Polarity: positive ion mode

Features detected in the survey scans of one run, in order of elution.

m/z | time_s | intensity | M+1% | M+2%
223.996 | 885 | 2.9e1 | - | -
609.625 | 885 | 1.0e1 | - | -
623.620 | 885 | 9.0e0 | - | -
433.243 | 886 | 1.5e1 | - | -
506.479 | 886 | 1.3e1 | - | -
582.605 | 886 | 1.2e1 | - | -
610.635 | 886 | 1.1e1 | - | -
141.964 | 887 | 2.0e1 | - | -
638.306 | 887 | 1.5e1 | - | -
566.566 | 887 | 1.5e1 | - | -
154.974 | 887 | 1.1e1 | - | -
452.431 | 887 | 8.1e0 | - | -
186.984 | 887 | 3.4e1 | - | -
271.101 | 887 | 3.1e1 | - | -
102.132 | 887 | 1.5e1 | - | -
449.270 | 888 | 3.9e1 | - | -
115.973 | 888 | 2.6e1 | - | -
145.958 | 888 | 2.8e1 | - | -
468.286 | 888 | 1.3e1 | - | -
648.641 | 888 | 1.3e1 | - | -
622.633 | 888 | 1.3e1 | - | -
538.534 | 889 | 2.0e1 | - | -
492.466 | 889 | 1.7e1 | - | -
632.618 | 889 | 1.5e1 | - | -
596.624 | 889 | 1.3e1 | - | -
642.145 | 889 | 1.1e1 | - | -
586.535 | 889 | 1.1e1 | - | -
635.654 | 889 | 9.4e0 | - | -
100.963 | 889 | 8.7e0 | - | -
485.299 | 890 | 3.8e1 | - | -
501.382 | 890 | 2.7e1 | - | -
648.653 | 890 | 1.5e1 | - | -
244.895 | 890 | 1.3e1 | - | -
684.153 | 890 | 1.0e1 | - | -
144.992 | 890 | 2.0e1 | - | -
618.602 | 890 | 1.9e1 | - | -
608.612 | 890 | 1.4e1 | - | -
658.627 | 890 | 1.1e1 | - | -
478.445 | 890 | 1.1e1 | - | -
542.210 | 891 | 2.1e1 | - | -
584.610 | 891 | 1.3e1 | - | -
686.128 | 891 | 1.2e1 | - | -
495.481 | 891 | 1.1e1 | - | -
598.525 | 891 | 8.1e0 | - | -
506.473 | 892 | 2.2e1 | - | -
562.538 | 892 | 2.0e1 | - | -
606.606 | 892 | 1.7e1 | - | -
286.921 | 892 | 1.1e1 | - | -
270.616 | 892 | 9.8e0 | - | -
579.570 | 892 | 9.1e0 | - | -
525.548 | 892 | 8.7e0 | - | -
610.617 | 892 | 1.4e1 | - | -
594.610 | 892 | 1.4e1 | - | -
506.273 | 893 | 2.4e1 | - | -
520.489 | 893 | 2.3e1 | - | -
637.313 | 893 | 2.1e1 | - | -
566.566 | 893 | 1.9e1 | - | -
470.489 | 893 | 1.2e1 | - | -
662.661 | 893 | 1.1e1 | - | -
664.685 | 893 | 1.1e1 | - | -
145.962 | 893 | 2.8e1 | - | -
337.292 | 893 | 2.5e1 | - | -
552.549 | 894 | 2.9e1 | - | -
592.579 | 894 | 1.7e1 | - | -
532.494 | 894 | 1.4e1 | - | -
457.358 | 895 | 1.7e1 | - | -
115.968 | 895 | 2.7e1 | - | -
125.973 | 895 | 1.3e1 | - | -
146.992 | 895 | 1.1e1 | - | -
578.203 | 895 | 1.0e1 | - | -
467.286 | 896 | 4.3e1 | 31 | -
622.649 | 896 | 2.1e1 | - | -
610.636 | 896 | 1.8e1 | - | -
582.605 | 896 | 1.8e1 | - | -
715.193 | 896 | 1.6e1 | - | -
241.895 | 897 | 1.9e1 | - | -
483.292 | 897 | 1.5e1 | - | -
337.336 | 897 | 1.4e1 | - | -
642.526 | 897 | 1.4e1 | - | -
478.453 | 897 | 1.4e1 | - | -
311.274 | 897 | 2.5e1 | - | -
569.588 | 897 | 1.3e1 | - | -
637.655 | 897 | 9.1e0 | - | -
285.921 | 897 | 9.0e0 | - | -
486.295 | 897 | 8.6e0 | - | -
182.968 | 898 | 5.4e1 | - | -
520.489 | 898 | 2.6e1 | - | -
183.968 | 898 | 1.5e1 | - | -
540.557 | 898 | 1.5e1 | - | -
505.258 | 898 | 4.5e1 | - | -
536.527 | 898 | 3.1e1 | - | -
602.567 | 898 | 1.5e1 | - | -
634.644 | 898 | 1.5e1 | - | -
630.624 | 898 | 1.2e1 | - | -
100.957 | 898 | 1.0e1 | - | -
399.400 | 899 | 3.2e1 | - | -
510.499 | 899 | 2.6e1 | - | -
341.174 | 899 | 1.8e1 | - | -
146.984 | 899 | 1.7e1 | - | -
544.492 | 899 | 1.5e1 | - | -
539.534 | 899 | 1.2e1 | - | -
633.611 | 899 | 1.1e1 | - | -
509.300 | 899 | 1.0e1 | - | -
547.508 | 899 | 9.1e0 | - | -
223.997 | 899 | 3.9e1 | - | -
376.331 | 899 | 3.0e1 | - | -
646.643 | 899 | 1.7e1 | - | -
493.456 | 899 | 9.2e0 | - | -
610.641 | 900 | 1.6e1 | - | -
455.432 | 900 | 1.1e1 | - | -
612.554 | 900 | 1.1e1 | - | -
338.344 | 900 | 2.4e1 | - | -
594.600 | 900 | 2.3e1 | - | -
244.896 | 900 | 1.8e1 | - | -
335.178 | 901 | 1.8e1 | - | -
482.476 | 901 | 1.7e1 | - | -
535.509 | 901 | 1.6e1 | - | -
553.552 | 901 | 1.3e1 | - | -
651.667 | 901 | 1.3e1 | - | -
228.195 | 901 | 1.1e1 | - | -
284.920 | 901 | 4.6e1 | - | -
688.688 | 901 | 1.2e1 | - | -
141.963 | 902 | 2.2e1 | - | -
102.132 | 902 | 2.0e1 | - | -
552.559 | 902 | 2.7e1 | - | -
157.000 | 902 | 2.1e1 | - | -
560.525 | 902 | 1.8e1 | - | -
124.967 | 902 | 1.2e1 | - | -
625.663 | 902 | 1.0e1 | - | -
486.499 | 902 | 1.0e1 | - | -
223.994 | 903 | 4.4e1 | - | -
548.523 | 903 | 2.6e1 | - | -
546.513 | 903 | 2.0e1 | - | -
136.028 | 903 | 9.1e0 | - | -
145.964 | 903 | 4.7e1 | - | -
485.304 | 903 | 2.8e1 | - | -
608.617 | 903 | 2.8e1 | - | -
562.542 | 903 | 2.8e1 | - | -
524.530 | 903 | 2.5e1 | - | -
582.582 | 903 | 2.2e1 | - | -
644.620 | 903 | 1.3e1 | - | -
101.013 | 904 | 2.6e1 | - | -
115.969 | 904 | 4.6e1 | - | -
113.966 | 904 | 1.5e1 | - | -
927.254 | 904 | 1.3e1 | - | -
583.601 | 904 | 1.3e1 | - | -
101.512 | 905 | 3.2e1 | - | -
543.206 | 905 | 2.5e1 | - | -
620.635 | 905 | 2.4e1 | - | -
494.823 | 905 | 1.8e1 | - | -
597.611 | 905 | 1.5e1 | - | -
540.199 | 905 | 1.4e1 | - | -
676.679 | 905 | 1.3e1 | - | -
604.590 | 905 | 2.7e1 | - | -
449.276 | 905 | 2.4e1 | - | -
590.579 | 905 | 2.0e1 | - | -
482.492 | 905 | 2.0e1 | - | -
596.615 | 905 | 1.8e1 | - | -
593.594 | 905 | 1.5e1 | - | -
674.692 | 905 | 1.2e1 | - | -
178.993 | 905 | 8.1e0 | - | -
577.554 | 906 | 1.8e1 | - | -
664.674 | 906 | 1.5e1 | - | -
149.026 | 906 | 9.1e0 | - | -
223.999 | 906 | 5.0e1 | - | -
562.531 | 906 | 2.6e1 | - | -
606.604 | 906 | 2.3e1 | - | -
580.580 | 907 | 3.1e1 | - | -
539.195 | 907 | 2.2e1 | - | -
532.497 | 907 | 2.2e1 | - | -
103.963 | 907 | 1.5e1 | - | -
609.607 | 907 | 1.1e1 | - | -
245.887 | 908 | 3.9e1 | - | -
538.547 | 908 | 3.2e1 | - | -
580.591 | 908 | 2.8e1 | - | -
602.581 | 908 | 2.2e1 | - | -
270.291 | 908 | 1.8e1 | - | -
101.968 | 908 | 1.3e1 | - | -
550.543 | 908 | 3.3e1 | - | -
614.580 | 908 | 2.5e1 | - | -
547.514 | 909 | 1.2e1 | - | -
381.225 | 909 | 2.7e1 | - | -
618.605 | 909 | 2.1e1 | - | -
100.962 | 909 | 1.9e1 | - | -
138.985 | 910 | 3.4e1 | - | -
604.590 | 910 | 3.1e1 | - | -
639.167 | 910 | 1.4e1 | - | -
495.487 | 910 | 1.3e1 | - | -
102.510 | 910 | 1.2e1 | - | -
522.510 | 910 | 3.3e1 | 55 | -
565.576 | 910 | 1.7e1 | - | -
546.503 | 910 | 1.5e1 | - | -
101.014 | 911 | 3.2e1 | - | -
508.498 | 911 | 3.1e1 | - | -
117.966 | 911 | 2.3e1 | - | -
110.023 | 911 | 2.3e1 | - | -
449.268 | 911 | 2.1e1 | - | -
539.218 | 911 | 1.7e1 | - | -
302.903 | 911 | 1.6e1 | - | -
484.499 | 911 | 1.3e1 | - | -
